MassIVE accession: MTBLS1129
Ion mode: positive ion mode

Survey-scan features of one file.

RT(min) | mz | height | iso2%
2.60 | 608.190 | 1.0e4 | -
2.60 | 789.070 | 9.9e3 | -
2.60 | 661.060 | 9.9e3 | -
2.60 | 770.563 | 9.9e3 | -
2.60 | 791.748 | 9.8e3 | -
2.60 | 717.782 | 9.8e3 | -
2.60 | 718.638 | 9.7e3 | -
2.60 | 587.313 | 9.7e3 | -
2.60 | 676.497 | 9.5e3 | -
2.60 | 676.637 | 9.3e3 | -
2.60 | 594.559 | 9.3e3 | -
2.60 | 843.402 | 9.1e3 | -
2.60 | 718.496 | 9.1e3 | -
2.60 | 847.228 | 8.8e3 | -
2.60 | 950.289 | 8.8e3 | -
2.60 | 847.400 | 8.8e3 | -
2.60 | 717.926 | 8.7e3 | -
2.60 | 788.904 | 8.3e3 | -
2.60 | 850.732 | 8.2e3 | -
2.60 | 626.567 | 8.1e3 | -
2.60 | 562.051 | 8.1e3 | -
2.60 | 721.210 | 7.8e3 | -
2.60 | 679.639 | 7.7e3 | -
2.60 | 587.058 | 7.5e3 | -
2.60 | 578.306 | 7.5e3 | -
2.60 | 707.793 | 7.2e3 | -
2.60 | 625.818 | 7.2e3 | -
2.60 | 713.785 | 7.1e3 | -
2.60 | 850.574 | 7.0e3 | -
2.60 | 717.351 | 7.0e3 | -
2.60 | 670.642 | 6.6e3 | -
2.60 | 721.355 | 6.6e3 | -
2.60 | 857.063 | 6.4e3 | -
2.60 | 552.849 | 6.2e3 | -
2.60 | 783.074 | 6.1e3 | -
2.60 | 810.249 | 6.0e3 | -
2.60 | 847.560 | 5.9e3 | -
2.60 | 997.502 | 5.6e3 | -
2.60 | 619.699 | 5.4e3 | -
2.60 | 587.436 | 5.4e3 | -
2.60 | 792.740 | 5.3e3 | -
2.60 | 770.397 | 5.3e3 | -
2.60 | 661.749 | 5.2e3 | -
2.60 | 655.948 | 5.2e3 | -
2.60 | 724.067 | 5.2e3 | -
2.60 | 594.061 | 5.1e3 | -
2.60 | 578.426 | 5.1e3 | -
2.60 | 838.903 | 5.0e3 | -
2.60 | 676.782 | 5.0e3 | -
2.60 | 562.796 | 4.9e3 | -
2.60 | 691.070 | 4.5e3 | -
2.60 | 626.690 | 4.5e3 | -
2.60 | 578.554 | 4.4e3 | -
2.60 | 728.939 | 4.4e3 | -
2.61 | 642.340 | 3.6e4 | -
2.61 | 749.559 | 3.3e4 | -
2.61 | 715.930 | 2.9e4 | -
2.61 | 619.317 | 2.9e4 | -
2.61 | 715.066 | 2.8e4 | -
2.61 | 642.769 | 2.7e4 | -
2.61 | 562.298 | 2.4e4 | -
2.61 | 713.359 | 2.0e4 | -
2.61 | 562.172 | 1.9e4 | -
2.61 | 810.748 | 1.8e4 | -
2.61 | 642.910 | 1.8e4 | -
2.61 | 670.779 | 1.7e4 | -
2.61 | 720.778 | 1.6e4 | -
2.61 | 671.065 | 1.6e4 | -
2.61 | 642.195 | 1.6e4 | -
2.61 | 713.084 | 1.6e4 | -
2.61 | 694.640 | 1.5e4 | -
2.61 | 552.626 | 1.5e4 | -
2.61 | 782.568 | 1.5e4 | -
2.61 | 899.268 | 1.4e4 | -
2.61 | 749.059 | 1.4e4 | -
2.61 | 707.513 | 1.3e4 | -
2.61 | 749.894 | 1.3e4 | -
2.61 | 844.740 | 1.2e4 | -
2.61 | 840.406 | 1.2e4 | -
2.61 | 898.865 | 1.1e4 | -
2.61 | 899.468 | 1.1e4 | -
2.61 | 717.498 | 9.8e3 | -
2.61 | 844.245 | 8.9e3 | -
2.61 | 608.314 | 8.4e3 | -
2.61 | 608.441 | 8.0e3 | -
2.61 | 643.051 | 7.8e3 | -
2.61 | 755.711 | 7.5e3 | -
2.61 | 782.419 | 7.0e3 | -
2.61 | 671.356 | 6.9e3 | -
2.61 | 755.886 | 6.7e3 | -
2.61 | 676.356 | 6.5e3 | -
2.61 | 718.360 | 6.4e3 | -
2.61 | 550.509 | 6.3e3 | -
2.61 | 661.201 | 6.0e3 | -
2.61 | 898.661 | 5.0e3 | -
2.61 | 697.361 | 5.0e3 | -
2.61 | 830.897 | 5.0e3 | -
2.61 | 818.423 | 4.8e3 | -
2.61 | 899.663 | 4.7e3 | -
2.61 | 749.723 | 2.1e4 | -
2.61 | 207.149 | 1.6e4 | -
2.61 | 778.316 | 8.9e3 | -
2.61 | 697.500 | 5.9e3 | -
2.61 | 573.755 | 5.4e3 | -
2.61 | 767.326 | 4.7e3 | -
2.62 | 745.416 | 1.9e4 | -
2.62 | 392.185 | 9.2e3 | -
2.62 | 605.329 | 9.1e3 | -
2.62 | 403.897 | 7.4e3 | -
2.62 | 373.216 | 7.4e3 | -
2.62 | 574.493 | 1.4e4 | -
2.62 | 574.896 | 7.3e3 | -
2.62 | 397.892 | 7.0e3 | -
2.62 | 609.776 | 5.0e3 | -
2.62 | 520.712 | 4.7e3 | -
2.63 | 456.848 | 1.5e4 | -
2.63 | 457.046 | 1.1e4 | -
2.63 | 456.646 | 1.1e4 | -
2.63 | 570.556 | 8.8e3 | -
2.63 | 383.897 | 6.0e3 | -
2.63 | 575.338 | 5.1e3 | -
2.63 | 677.495 | 2.7e4 | -
2.63 | 677.642 | 2.4e4 | -
2.63 | 677.356 | 2.2e4 | -
2.63 | 790.243 | 2.0e4 | -
2.63 | 592.937 | 1.8e4 | -
2.63 | 593.064 | 1.4e4 | -
2.63 | 592.810 | 1.2e4 | -
2.63 | 790.576 | 1.2e4 | -
2.63 | 285.207 | 9.3e3 | -
2.63 | 948.087 | 6.4e3 | -
2.63 | 789.907 | 6.3e3 | -
2.63 | 523.078 | 5.9e3 | -
2.63 | 678.072 | 5.6e3 | -
2.63 | 118.065 | 5.6e3 | -
2.63 | 457.247 | 5.5e3 | -
2.63 | 592.689 | 5.4e3 | -
2.63 | 320.124 | 5.3e3 | -
2.63 | 948.283 | 5.1e3 | -
2.63 | 863.591 | 5.0e3 | -
2.63 | 947.894 | 4.9e3 | -
2.64 | 790.075 | 1.8e4 | -
2.64 | 677.782 | 1.7e4 | -
2.64 | 677.921 | 1.1e4 | -
2.64 | 593.311 | 7.1e3 | -
2.64 | 273.955 | 6.3e3 | -
2.64 | 740.219 | 6.2e3 | -
2.64 | 863.426 | 5.4e3 | -
2.64 | 483.936 | 5.3e3 | -
2.64 | 507.932 | 4.9e3 | -
2.64 | 740.508 | 4.7e3 | -
2.64 | 450.595 | 4.7e3 | -
2.64 | 390.805 | 2.9e4 | -
2.64 | 390.603 | 2.6e4 | -
2.64 | 391.007 | 1.6e4 | -
2.64 | 246.170 | 1.2e4 | -
2.64 | 369.085 | 9.6e3 | -
2.64 | 190.089 | 7.4e3 | -
2.64 | 518.241 | 7.2e3 | -
2.64 | 342.120 | 5.4e3 | -
2.64 | 725.400 | 5.3e3 | -
2.64 | 740.362 | 5.0e3 | -
2.65 | 350.110 | 3.5e4 | -
2.65 | 488.003 | 1.4e4 | -
2.65 | 325.839 | 1.4e4 | -
2.65 | 325.671 | 9.9e3 | -
2.65 | 391.207 | 8.0e3 | -
2.65 | 699.215 | 7.9e3 | -
2.65 | 232.924 | 5.9e3 | -
2.65 | 572.220 | 5.7e3 | -
2.65 | 218.974 | 5.3e3 | -
2.65 | 650.327 | 4.7e3 | -
2.65 | 452.265 | 4.4e3 | -
2.65 | 741.884 | 5.3e3 | -
2.65 | 167.549 | 4.6e3 | -
2.66 | 371.226 | 2.3e4 | -
2.66 | 593.908 | 1.8e4 | -
2.66 | 594.110 | 1.7e4 | -
2.66 | 593.708 | 1.3e4 | -
2.66 | 742.131 | 7.7e3 | -
2.66 | 495.091 | 7.2e3 | -
2.66 | 594.511 | 6.3e3 | -
2.66 | 685.025 | 6.0e3 | -
2.66 | 409.181 | 6.0e3 | -
2.66 | 571.302 | 5.4e3 | -
2.66 | 362.241 | 4.8e3 | -
2.67 | 705.795 | 2.6e4 | -
2.67 | 988.113 | 1.7e4 | -
2.67 | 618.460 | 1.5e4 | -
2.67 | 829.920 | 1.3e4 | -
2.67 | 830.088 | 1.3e4 | -
2.67 | 255.942 | 1.3e4 | -
2.67 | 988.507 | 1.2e4 | -
2.67 | 711.649 | 1.0e4 | -
2.67 | 988.710 | 9.0e3 | -
2.67 | 830.249 | 8.7e3 | -
2.67 | 711.364 | 8.2e3 | -
2.67 | 618.582 | 7.0e3 | -
2.67 | 638.301 | 6.9e3 | -
2.67 | 685.195 | 6.0e3 | -
